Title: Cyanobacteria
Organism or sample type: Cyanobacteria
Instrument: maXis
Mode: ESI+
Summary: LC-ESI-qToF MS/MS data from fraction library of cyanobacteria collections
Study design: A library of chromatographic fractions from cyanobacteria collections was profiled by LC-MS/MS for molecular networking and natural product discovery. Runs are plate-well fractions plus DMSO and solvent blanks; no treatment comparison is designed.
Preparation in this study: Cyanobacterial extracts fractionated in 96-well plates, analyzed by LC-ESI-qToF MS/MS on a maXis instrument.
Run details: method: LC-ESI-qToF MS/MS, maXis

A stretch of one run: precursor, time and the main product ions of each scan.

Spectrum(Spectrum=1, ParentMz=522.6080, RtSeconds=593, m_z=np.array([184.8865, 270.3149, 520.5868, 318.1731, 172.2083, 284.2656, 485.7831, 506.3466, 520.3208, 147.0780, 285.7271, 473.0502, 317.1798, 457.2563, 520.6387, 343.2882, 227.1983, 267.1620]), abundance=np.array([999, 943, 774, 629, 572, 572, 572, 561, 561, 550, 539, 539, 528, 528, 528, 516, 494, 494]))

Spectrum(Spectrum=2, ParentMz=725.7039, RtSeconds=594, m_z=np.array([374.3399, 375.3408, 352.3579, 722.5055, 361.2341, 592.8209, 432.3607, 357.8657, 379.2453, 358.2008, 401.2371, 377.3369, 229.1223, 293.8482, 382.3018, 320.2905, 392.1043, 220.0229]), abundance=np.array([999, 312, 118, 66, 59, 58, 52, 50, 45, 44, 44, 43, 42, 42, 42, 39, 39, 38]))

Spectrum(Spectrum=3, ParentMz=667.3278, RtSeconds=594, m_z=np.array([374.3367, 566.2823, 226.9464, 465.2304, 593.2791, 576.2762, 549.2871, 492.2077, 452.2068, 407.2242, 521.2834, 594.2875, 422.2408, 575.2599, 665.3707, 504.2454, 550.2885, 503.2420]), abundance=np.array([999, 636, 481, 425, 374, 359, 288, 274, 266, 259, 259, 259, 255, 248, 240, 237, 233, 229]))

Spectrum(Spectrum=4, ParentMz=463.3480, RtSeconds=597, m_z=np.array([248.1596, 461.2782, 242.2866, 354.6934, 149.0292, 290.2416, 337.1560, 150.0514, 329.1856, 419.1560, 135.0758, 329.2362, 165.1664, 434.8246, 279.1832, 429.2233, 246.1902, 393.2111]), abundance=np.array([999, 976, 840, 761, 726, 647, 636, 602, 545, 534, 522, 511, 500, 500, 488, 488, 477, 477]))

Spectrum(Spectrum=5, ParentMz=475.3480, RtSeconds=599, m_z=np.array([472.4829, 473.3494, 437.3030, 459.2828, 427.9226, 261.0871, 239.1746, 174.1173, 237.9634, 399.2417, 260.8813, 149.0224, 396.3359, 149.0977, 196.0508, 401.2525, 419.2958, 255.2637]), abundance=np.array([999, 887, 691, 653, 641, 617, 592, 580, 567, 555, 518, 506, 506, 493, 456, 456, 456, 444]))

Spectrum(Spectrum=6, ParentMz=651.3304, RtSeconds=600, m_z=np.array([559.2714, 560.2739, 649.4604, 587.2589, 633.3084, 649.3118, 473.2281, 549.2878, 531.2372, 461.3328, 503.2440, 474.2464, 379.9116, 588.2667, 577.2842, 432.3185, 551.2667, 584.3952]), abundance=np.array([999, 537, 501, 492, 365, 359, 269, 269, 244, 235, 229, 226, 208, 205, 187, 178, 178, 175]))

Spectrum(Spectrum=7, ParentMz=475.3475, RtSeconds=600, m_z=np.array([473.3446, 359.8860, 473.1013, 473.2077, 363.0797, 396.3145, 349.1201, 340.3181, 441.2741, 472.4950, 473.4088, 308.8867, 303.1420, 473.2529, 407.4035, 292.2668, 226.9456, 397.3231]), abundance=np.array([999, 569, 549, 469, 460, 450, 439, 429, 429, 429, 429, 419, 400, 400, 390, 379, 360, 360]))

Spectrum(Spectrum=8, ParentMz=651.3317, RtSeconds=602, m_z=np.array([559.2715, 560.2664, 649.4655, 633.3041, 634.3086, 587.2664, 485.2312, 588.2717, 473.2299, 561.2816, 647.4827, 579.2924, 474.2369, 581.2736, 477.2272, 647.4443, 503.2457, 447.9021]), abundance=np.array([999, 494, 490, 407, 294, 174, 163, 151, 140, 127, 118, 115, 112, 94, 91, 88, 85, 84]))

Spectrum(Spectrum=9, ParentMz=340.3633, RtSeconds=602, m_z=np.array([340.3583, 270.2772, 169.1009, 135.0067, 254.2793, 139.1122, 298.3108, 203.0114, 338.1942, 271.2770, 157.1055, 207.1756, 269.0874, 284.2850, 56.0776, 299.3041, 321.2542, 256.2598]), abundance=np.array([999, 141, 76, 75, 75, 73, 73, 67, 67, 64, 61, 60, 60, 55, 54, 54, 54, 52]))

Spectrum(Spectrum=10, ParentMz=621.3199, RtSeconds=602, m_z=np.array([547.2695, 618.4380, 549.2885, 561.2853, 619.2968, 593.3104, 619.4420, 462.2444, 548.2761, 589.2838, 617.4352, 559.2669, 447.2211, 592.2623, 594.3057, 475.2377, 520.2470, 448.2187]), abundance=np.array([999, 580, 489, 306, 306, 294, 291, 270, 231, 216, 216, 212, 206, 206, 200, 197, 191, 179]))

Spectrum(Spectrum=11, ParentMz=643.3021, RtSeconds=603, m_z=np.array([640.4111, 361.2302, 226.9553, 389.2635, 442.8671, 545.3337, 539.2331, 203.1505, 307.2240, 641.4330, 205.1639, 568.2793, 641.4888, 271.1550, 349.2690, 623.4755, 255.2256, 390.2733]), abundance=np.array([999, 905, 831, 820, 789, 736, 684, 652, 631, 621, 599, 568, 568, 547, 537, 537, 526, 526]))

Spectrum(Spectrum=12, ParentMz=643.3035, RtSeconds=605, m_z=np.array([539.2455, 640.4178, 540.2418, 275.2073, 639.4044, 542.2473, 641.4265, 389.2839, 640.9292, 261.1833, 355.2190, 616.1609, 315.1900, 612.3282, 528.2115, 575.4319, 349.2722, 392.2727]), abundance=np.array([999, 834, 807, 761, 706, 596, 587, 559, 550, 477, 477, 467, 458, 449, 440, 440, 431, 431]))

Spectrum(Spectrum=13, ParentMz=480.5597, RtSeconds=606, m_z=np.array([413.2638, 414.2681, 477.3174, 126.9062, 242.2881, 398.9312, 210.1137, 246.9376, 348.9005, 396.2247, 123.0040, 288.7116, 475.3548, 461.3223, 478.5583, 333.1705, 478.2864, 182.0796]), abundance=np.array([999, 476, 345, 327, 316, 270, 258, 253, 247, 247, 235, 235, 235, 224, 224, 218, 218, 212]))

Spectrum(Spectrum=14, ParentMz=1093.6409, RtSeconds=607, m_z=np.array([621.3058, 622.3089, 623.3110, 643.2846, 621.1016, 226.9490, 645.2835, 624.3048, 972.2963, 561.2895, 620.2813, 621.8657, 686.8871, 362.9294, 621.1909, 292.2258, 620.4490, 611.6934]), abundance=np.array([999, 637, 147, 131, 32, 32, 31, 29, 27, 27, 26, 24, 24, 23, 23, 23, 23, 22]))

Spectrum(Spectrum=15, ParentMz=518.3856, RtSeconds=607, m_z=np.array([473.3145, 361.1898, 305.1281, 417.2510, 474.3146, 451.3779, 270.3143, 362.1960, 458.3306, 219.0993, 503.3135, 516.3384, 136.1074, 305.1620, 130.0305, 283.2624, 475.3240, 226.2298]), abundance=np.array([999, 917, 369, 321, 317, 311, 204, 190, 138, 135, 119, 110, 102, 100, 94, 94, 94, 88]))

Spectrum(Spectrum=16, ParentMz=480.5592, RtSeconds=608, m_z=np.array([413.2648, 477.5226, 207.1767, 111.1232, 190.1707, 151.1117, 295.3129, 195.1404, 414.2679, 99.1131, 225.1806, 165.1284, 373.2143, 415.1487, 441.3096, 254.2758, 133.1033, 402.0817]), abundance=np.array([999, 304, 298, 293, 293, 287, 287, 270, 270, 258, 247, 241, 241, 241, 241, 235, 230, 230]))

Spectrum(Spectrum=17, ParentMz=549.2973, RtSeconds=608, m_z=np.array([521.2962, 447.2134, 435.2526, 434.2534, 461.2347, 520.2490, 448.2329, 433.1958, 279.2270, 522.2710, 155.0764, 205.0782, 462.2374, 482.7646, 420.2373, 533.2719, 417.2375, 483.8979]), abundance=np.array([999, 539, 518, 410, 368, 363, 339, 305, 267, 234, 213, 213, 213, 209, 201, 201, 196, 196]))

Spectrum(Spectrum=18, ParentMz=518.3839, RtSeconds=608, m_z=np.array([451.3695, 361.1848, 473.3162, 477.3073, 417.2484, 270.3130, 452.3765, 305.1269, 477.2051, 165.0440, 320.8940, 516.5505, 515.3872, 275.2107, 485.7909, 158.9745, 127.1440, 178.9909]), abundance=np.array([999, 828, 594, 544, 531, 474, 474, 379, 341, 322, 322, 303, 297, 291, 291, 285, 278, 278]))

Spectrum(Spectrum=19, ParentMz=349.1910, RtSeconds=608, m_z=np.array([212.1090, 347.1628, 245.1082, 268.1349, 181.1301, 232.8939, 285.0439, 335.7292]), abundance=np.array([999, 977, 934, 890, 869, 826, 826, 782]))

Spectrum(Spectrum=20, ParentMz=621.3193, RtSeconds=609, m_z=np.array([619.4552, 561.2849, 363.2484, 562.2863, 446.2167, 279.1905, 461.2225, 303.2285, 275.2047, 593.2726, 617.4440, 593.3082, 533.2525, 447.2146, 207.1687, 321.2464, 460.2176, 431.1896]), abundance=np.array([999, 227, 190, 131, 75, 71, 63, 60, 56, 55, 51, 51, 50, 48, 47, 47, 45, 44]))

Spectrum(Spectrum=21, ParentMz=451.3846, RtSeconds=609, m_z=np.array([193.1603, 448.2792, 200.2000, 413.3342, 109.0953, 281.2327, 305.1793, 335.9991, 449.2025, 140.0268, 255.1712, 285.2993, 184.1210, 365.1949, 360.2331, 408.3236, 149.1291, 206.9006]), abundance=np.array([999, 964, 911, 894, 876, 859, 736, 736, 736, 701, 701, 684, 666, 666, 648, 648, 631, 631]))

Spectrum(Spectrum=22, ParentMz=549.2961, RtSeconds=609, m_z=np.array([521.2939, 434.2355, 447.2136, 448.2208, 481.2649, 435.2477, 547.3879, 327.2751, 119.0824, 129.9926, 193.1188, 209.1857, 463.2522, 211.1391, 433.1931, 394.2146, 546.6026, 519.8156]), abundance=np.array([999, 692, 634, 562, 553, 514, 351, 307, 279, 274, 259, 255, 250, 245, 245, 240, 240, 235]))

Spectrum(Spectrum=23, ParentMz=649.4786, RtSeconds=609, m_z=np.array([647.4778, 646.4642, 646.3775, 647.3808, 233.1187, 375.2071, 149.1389, 165.1207, 351.1458, 359.2290, 475.3851, 603.5198, 250.8783, 110.0724, 273.2496, 404.3237, 120.0530, 226.9476]), abundance=np.array([999, 458, 363, 363, 351, 339, 333, 321, 321, 315, 315, 303, 297, 291, 291, 291, 285, 285]))

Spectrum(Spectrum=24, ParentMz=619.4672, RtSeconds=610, m_z=np.array([617.4395, 561.2888, 279.1903, 303.2305, 275.1999, 363.2476, 547.2691, 364.2441, 593.2742, 321.2358, 322.2342, 461.2699, 277.1805, 520.2596, 461.2397, 562.2858, 249.1399, 337.9615]), abundance=np.array([999, 754, 673, 658, 518, 511, 436, 385, 351, 322, 281, 277, 266, 266, 259, 237, 233, 215]))

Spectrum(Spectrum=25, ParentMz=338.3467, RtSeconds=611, m_z=np.array([270.2762, 338.3422, 166.0890, 183.1206, 247.8990, 336.2258, 270.9682, 285.0946, 102.0896, 149.1293, 321.3177]), abundance=np.array([999, 600, 392, 343, 313, 264, 251, 239, 233, 215, 184]))

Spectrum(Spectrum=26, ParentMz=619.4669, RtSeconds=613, m_z=np.array([617.4344, 561.2841, 363.2495, 279.1914, 280.1899, 616.4112, 353.2316, 303.2322, 220.1444, 233.8132, 280.2151, 304.9026, 491.1793, 345.0154, 461.2130, 333.2047, 511.4346, 537.3892]), abundance=np.array([999, 858, 805, 704, 611, 354, 330, 320, 291, 291, 281, 276, 276, 262, 262, 257, 257, 247]))

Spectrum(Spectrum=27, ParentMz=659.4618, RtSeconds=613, m_z=np.array([657.3684, 343.2270, 599.4302, 600.4273, 656.4316, 252.8747, 279.1951, 456.8459, 657.5152, 601.4266, 284.2964, 172.9957, 158.9602, 293.1975, 593.5118, 644.4997, 657.8212, 179.0956]), abundance=np.array([999, 922, 764, 587, 564, 517, 511, 441, 370, 364, 358, 311, 305, 305, 305, 305, 305, 300]))

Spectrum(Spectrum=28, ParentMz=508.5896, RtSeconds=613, m_z=np.array([508.5821, 505.3156, 284.2930, 306.8992, 136.1173, 373.2122, 439.2838, 506.5764, 491.4183, 438.2582, 193.0838, 247.1233, 505.3886, 428.1136, 169.0861, 130.1219, 421.2272, 215.1207]), abundance=np.array([999, 77, 69, 66, 54, 53, 53, 52, 51, 51, 49, 49, 49, 47, 46, 44, 44, 43]))

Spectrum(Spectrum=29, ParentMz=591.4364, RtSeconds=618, m_z=np.array([456.8411, 525.2833, 589.4438, 263.2300, 575.4972, 589.4000, 335.2264, 315.1868, 573.3911, 588.4762, 262.8878, 388.8585, 519.4300, 588.4022, 171.0789, 223.1302, 470.2398, 214.1693]), abundance=np.array([999, 688, 633, 628, 579, 548, 487, 481, 445, 433, 414, 390, 378, 341, 335, 335, 329, 311]))

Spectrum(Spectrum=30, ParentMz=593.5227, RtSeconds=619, m_z=np.array([593.5142, 591.4221, 519.4424, 525.2900, 283.2433, 252.8768, 435.3898, 526.2975, 198.1834, 340.2750, 390.3489, 507.4360, 254.8766, 520.4383, 527.2988, 170.0500, 490.4511, 547.3401]), abundance=np.array([999, 424, 211, 206, 151, 119, 103, 101, 97, 94, 94, 94, 92, 92, 88, 87, 87, 87]))

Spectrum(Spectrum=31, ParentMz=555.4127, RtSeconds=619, m_z=np.array([279.1931, 552.3563, 280.1901, 553.3826, 491.4124, 489.3509, 237.2277, 360.2873, 553.3688, 553.2992, 519.3412, 303.2572, 261.2293, 200.0679, 179.1460, 489.4715, 299.1640, 299.1943]), abundance=np.array([999, 189, 133, 133, 125, 104, 103, 101, 99, 98, 91, 89, 86, 83, 81, 81, 79, 77]))

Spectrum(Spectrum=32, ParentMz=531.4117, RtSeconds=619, m_z=np.array([275.1985, 529.3115, 226.9540, 158.9699, 403.1734, 529.2531, 289.1761, 173.0793, 123.0795, 265.1685, 165.9074, 513.4660, 529.3970, 199.1372, 392.7789, 362.1295, 349.1471, 303.1983]), abundance=np.array([999, 965, 897, 726, 726, 658, 647, 635, 613, 613, 590, 590, 590, 579, 567, 522, 511, 500]))

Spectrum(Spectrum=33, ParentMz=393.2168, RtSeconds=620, m_z=np.array([391.3153, 351.2851, 167.0321, 350.2190, 181.0799, 303.8120, 321.1554, 118.9959, 325.2560, 266.8338, 156.9464, 226.9466, 149.0252, 333.1571, 345.2162]), abundance=np.array([999, 781, 765, 765, 749, 734, 734, 656, 656, 624, 609, 609, 593, 578, 562]))

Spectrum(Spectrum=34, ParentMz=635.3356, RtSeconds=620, m_z=np.array([561.2878, 362.9275, 562.2855, 226.9503, 575.2997, 361.2350, 563.3000, 447.2155, 607.2960, 564.3030, 430.9073, 462.2375, 459.2160, 431.9250, 487.2504, 534.2651, 459.2514, 460.2340]), abundance=np.array([999, 386, 380, 359, 307, 251, 237, 225, 223, 203, 187, 184, 180, 170, 170, 167, 161, 161]))

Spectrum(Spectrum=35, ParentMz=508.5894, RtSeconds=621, m_z=np.array([506.3344, 505.3287, 207.1732, 463.3786, 211.1699, 506.5515, 505.3894, 443.3198, 177.0971, 421.7557, 441.3022, 144.0733, 139.0743, 301.1701, 307.1603, 466.4740, 200.9574, 259.1155]), abundance=np.array([999, 624, 529, 458, 440, 416, 392, 351, 345, 339, 327, 321, 303, 291, 291, 291, 285, 285]))

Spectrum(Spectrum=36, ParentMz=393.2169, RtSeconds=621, m_z=np.array([149.0199, 114.8505, 221.1245, 300.3477, 184.8857, 238.2545, 164.0760, 323.1649, 202.1668, 327.2350, 243.9407, 365.2322, 189.0836]), abundance=np.array([999, 830, 718, 718, 704, 704, 619, 605, 577, 563, 521, 521, 507]))

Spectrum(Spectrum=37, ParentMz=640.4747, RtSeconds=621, m_z=np.array([637.3245, 638.3270, 563.2877, 562.2885, 564.2977, 636.3292, 565.3036, 463.2368, 591.2903, 566.2955, 361.2302, 608.2944, 635.3243, 535.2491, 489.2443, 536.2616, 518.2408, 609.2853]), abundance=np.array([999, 299, 254, 139, 125, 121, 90, 72, 68, 61, 57, 57, 56, 54, 49, 47, 45, 45]))

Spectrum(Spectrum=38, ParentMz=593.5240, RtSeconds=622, m_z=np.array([591.4175, 519.4367, 279.1960, 184.8831, 591.5485, 590.4521, 335.2211, 252.8733, 530.2973, 449.3688, 239.1730, 320.3220, 103.8540, 293.2082, 155.0681, 309.2416, 334.2448, 393.2448]), abundance=np.array([999, 745, 281, 251, 251, 234, 207, 173, 173, 169, 166, 163, 156, 156, 152, 152, 152, 152]))

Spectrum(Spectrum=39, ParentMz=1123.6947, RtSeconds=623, m_z=np.array([489.3510, 657.2989, 658.3065, 490.3529, 485.3535, 226.9472, 635.3243, 636.3488, 659.3036, 158.9610, 486.3589, 491.3534, 684.2723, 1119.4353, 323.2066, 425.0714, 659.1730, 242.9274]), abundance=np.array([999, 500, 374, 365, 120, 91, 76, 70, 65, 64, 63, 53, 53, 51, 50, 49, 49, 48]))

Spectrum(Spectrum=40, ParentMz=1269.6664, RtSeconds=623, m_z=np.array([635.3190, 636.3233, 637.3234, 634.3073, 657.2897, 638.3231, 588.2517, 520.1123, 637.0117, 226.2614, 242.9243, 502.3332, 592.8223, 633.4532, 639.5157, 362.9276, 636.1931, 636.0915]), abundance=np.array([999, 541, 153, 99, 75, 74, 53, 44, 44, 40, 40, 40, 40, 40, 40, 39, 39, 37]))

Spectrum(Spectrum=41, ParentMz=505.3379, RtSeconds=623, m_z=np.array([463.3764, 503.3722, 256.3061, 503.2487, 210.1154, 388.8571, 467.3226, 301.1612, 417.2253, 130.0252, 171.0622, 505.3420, 304.1423, 503.2867, 287.1396, 359.1893, 198.9725, 302.1809]), abundance=np.array([999, 601, 237, 237, 230, 230, 218, 188, 188, 184, 184, 184, 168, 168, 165, 165, 161, 161]))

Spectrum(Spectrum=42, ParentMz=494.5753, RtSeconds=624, m_z=np.array([492.5511, 492.3010, 226.9483, 491.3632, 463.2695, 463.3728, 158.9643, 455.3090, 195.1176, 349.1710, 476.2695, 492.3629, 409.1756, 277.2377, 425.1218, 433.0912, 491.8005, 195.8077]), abundance=np.array([999, 569, 495, 429, 425, 406, 364, 313, 261, 238, 224, 224, 219, 215, 215, 215, 215, 210]))

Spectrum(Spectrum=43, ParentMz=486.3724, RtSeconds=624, m_z=np.array([486.3655, 484.2688, 133.9792, 282.9301, 301.1793, 259.1153, 330.1719, 207.1786, 141.1261, 144.1448, 253.9131, 229.0247, 235.1158, 287.1370, 483.2901, 155.0834, 165.1228, 179.0623]), abundance=np.array([999, 243, 119, 119, 119, 114, 114, 110, 105, 105, 105, 103, 103, 103, 103, 98, 98, 98]))

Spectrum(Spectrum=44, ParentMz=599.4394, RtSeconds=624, m_z=np.array([596.3871, 226.9468, 597.3947, 279.1896, 341.2171, 343.2187, 147.1183, 498.2007, 159.1160, 513.3140, 157.0876, 347.2212, 345.2695, 395.1427, 435.1896, 303.1479, 499.1986, 199.0601]), abundance=np.array([999, 575, 575, 402, 324, 310, 292, 274, 242, 228, 219, 219, 210, 210, 210, 205, 201, 196]))

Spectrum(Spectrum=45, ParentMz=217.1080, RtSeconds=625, m_z=np.array([215.1318, 212.7932]), abundance=np.array([999, 624]))

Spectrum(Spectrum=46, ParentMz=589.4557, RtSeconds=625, m_z=np.array([361.2334, 519.4316, 362.2362, 343.2329, 230.9202, 200.0751, 254.2749, 587.4207, 303.2381, 363.1962, 386.8547, 117.9575, 246.1245, 459.3057, 199.1388, 243.1268, 525.3698, 296.3426]), abundance=np.array([999, 633, 377, 343, 313, 308, 308, 308, 302, 290, 290, 279, 273, 261, 255, 255, 255, 250]))

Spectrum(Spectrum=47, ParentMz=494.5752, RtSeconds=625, m_z=np.array([226.9465, 492.5471, 207.1035, 362.9231, 268.0984, 238.2574, 430.9180, 453.7801, 218.0189, 273.8547, 492.7855, 193.1986, 463.2940, 254.2844, 463.2597, 109.0992, 99.1129, 132.8895]), abundance=np.array([999, 786, 431, 375, 259, 243, 243, 243, 238, 238, 238, 233, 228, 223, 223, 218, 213, 213]))

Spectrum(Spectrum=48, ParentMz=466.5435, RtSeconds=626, m_z=np.array([463.2710, 464.3066, 427.2782, 463.7791, 463.3720, 352.7916, 424.4441, 127.1437, 163.1442, 257.8674, 464.4170, 224.9318, 374.2638, 446.3587, 390.3820, 110.1223, 197.9749, 200.1118]), abundance=np.array([999, 432, 297, 233, 210, 195, 184, 180, 176, 173, 173, 165, 165, 165, 161, 154, 154, 154]))

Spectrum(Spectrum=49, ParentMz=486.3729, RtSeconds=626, m_z=np.array([159.1222, 265.9778, 253.8751, 483.2022, 320.2838, 199.0966, 133.0869, 205.1062, 483.3276, 163.1493, 258.2798, 229.1031, 263.0840, 305.1577, 419.1966, 363.9248, 411.2759, 483.2778]), abundance=np.array([999, 865, 775, 746, 730, 716, 686, 686, 686, 671, 671, 656, 656, 656, 656, 641, 641, 641]))

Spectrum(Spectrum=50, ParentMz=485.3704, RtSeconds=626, m_z=np.array([482.5418, 483.3443, 483.2634, 483.5319, 483.3044, 122.0941, 482.2609, 319.1445, 140.9020, 320.1564, 441.2898, 475.3028, 276.2849, 453.2953, 481.1830, 193.1133, 411.2165, 483.4472]), abundance=np.array([999, 713, 478, 300, 218, 192, 192, 189, 186, 183, 178, 160, 157, 151, 143, 140, 140, 140]))

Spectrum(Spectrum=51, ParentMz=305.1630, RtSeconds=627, m_z=np.array([238.9098, 303.1011, 285.1817, 158.0324, 264.8890, 238.9344, 303.1374]), abundance=np.array([999, 999, 627, 465, 430, 418, 395]))

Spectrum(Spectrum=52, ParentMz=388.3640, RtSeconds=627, m_z=np.array([105.0696, 122.0952, 103.0510, 123.0974, 386.3406, 371.2273, 83.0752, 309.2259, 149.0320, 166.1197, 361.2009, 220.8853, 283.1754, 341.1850, 323.0368, 231.1659, 284.2912, 301.1249]), abundance=np.array([999, 694, 554, 357, 325, 257, 221, 209, 205, 197, 173, 168, 168, 168, 165, 152, 152, 148]))

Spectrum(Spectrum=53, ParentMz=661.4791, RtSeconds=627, m_z=np.array([601.4439, 279.1930, 345.2434, 658.3750, 658.3089, 659.3019, 252.8790, 621.2554, 659.4525, 235.0921, 340.2408, 318.1582, 346.2364, 354.1808, 458.8378, 519.3575, 550.7753, 362.9392]), abundance=np.array([999, 666, 563, 557, 544, 480, 435, 416, 397, 384, 365, 333, 327, 327, 327, 327, 327, 320]))

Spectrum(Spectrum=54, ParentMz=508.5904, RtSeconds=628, m_z=np.array([463.3736, 506.5154, 178.0313, 226.9482, 203.1592, 428.2400, 505.3388, 166.1327, 249.1888, 226.0775, 437.2412, 475.9112, 223.1572, 284.2902, 111.0415, 141.0865, 241.1952, 311.2912]), abundance=np.array([999, 904, 785, 737, 689, 689, 689, 630, 606, 594, 547, 547, 535, 523, 500, 487, 487, 487]))

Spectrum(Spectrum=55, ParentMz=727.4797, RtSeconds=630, m_z=np.array([725.4377, 657.3874, 226.9477, 456.8351, 363.2475, 721.4672, 725.4821, 479.8389, 724.4930, 473.1570, 589.4650, 481.2874, 590.4628, 645.1685, 564.3163, 277.1389, 429.1250, 184.8853]), abundance=np.array([999, 959, 839, 839, 799, 799, 799, 773, 773, 759, 759, 746, 733, 733, 706, 693, 693, 679]))

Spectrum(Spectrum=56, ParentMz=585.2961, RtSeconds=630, m_z=np.array([275.2000, 361.2296, 446.8824, 325.2187, 582.9022, 551.8404, 583.3301, 518.2918, 582.8365, 229.0824, 517.2049, 576.8028, 133.1101, 205.0866, 97.1003, 201.1354, 311.9299, 109.0973]), abundance=np.array([999, 675, 373, 357, 346, 329, 313, 302, 302, 296, 286, 280, 275, 275, 269, 263, 263, 258]))

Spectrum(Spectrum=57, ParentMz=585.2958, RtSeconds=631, m_z=np.array([583.3421, 275.2015, 315.1719, 212.2072, 226.9473, 361.2303, 558.2402, 171.1149, 362.9196, 105.0709, 280.1901, 581.8129, 165.1230, 556.3514, 582.8262, 239.1770, 329.2038, 158.9642]), abundance=np.array([999, 690, 572, 545, 545, 545, 527, 472, 472, 454, 454, 454, 445, 427, 427, 418, 418, 409]))

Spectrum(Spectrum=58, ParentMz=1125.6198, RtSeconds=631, m_z=np.array([563.2997, 564.3019, 562.2910, 565.3069]), abundance=np.array([999, 476, 225, 57]))

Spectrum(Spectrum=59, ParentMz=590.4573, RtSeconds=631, m_z=np.array([361.2317, 362.2391, 587.2910, 525.2836, 588.4479, 549.2866, 503.2397, 504.2430, 252.9090, 388.8540, 184.8865, 523.3238, 556.3514, 481.3349, 444.8591, 185.8938, 520.3367, 442.3063]), abundance=np.array([999, 672, 574, 518, 481, 401, 389, 370, 321, 321, 315, 302, 302, 296, 290, 284, 284, 271]))

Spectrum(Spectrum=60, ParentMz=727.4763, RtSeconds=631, m_z=np.array([226.9492, 657.3005, 658.3124, 252.8757, 563.3058, 660.7964, 359.9040, 593.8135, 635.9195, 725.4501, 199.0996, 524.8075, 246.1122, 273.1867, 489.3192, 322.3033, 417.2188, 564.2957]), abundance=np.array([999, 854, 541, 500, 484, 364, 328, 317, 317, 286, 281, 271, 265, 260, 255, 250, 250, 250]))
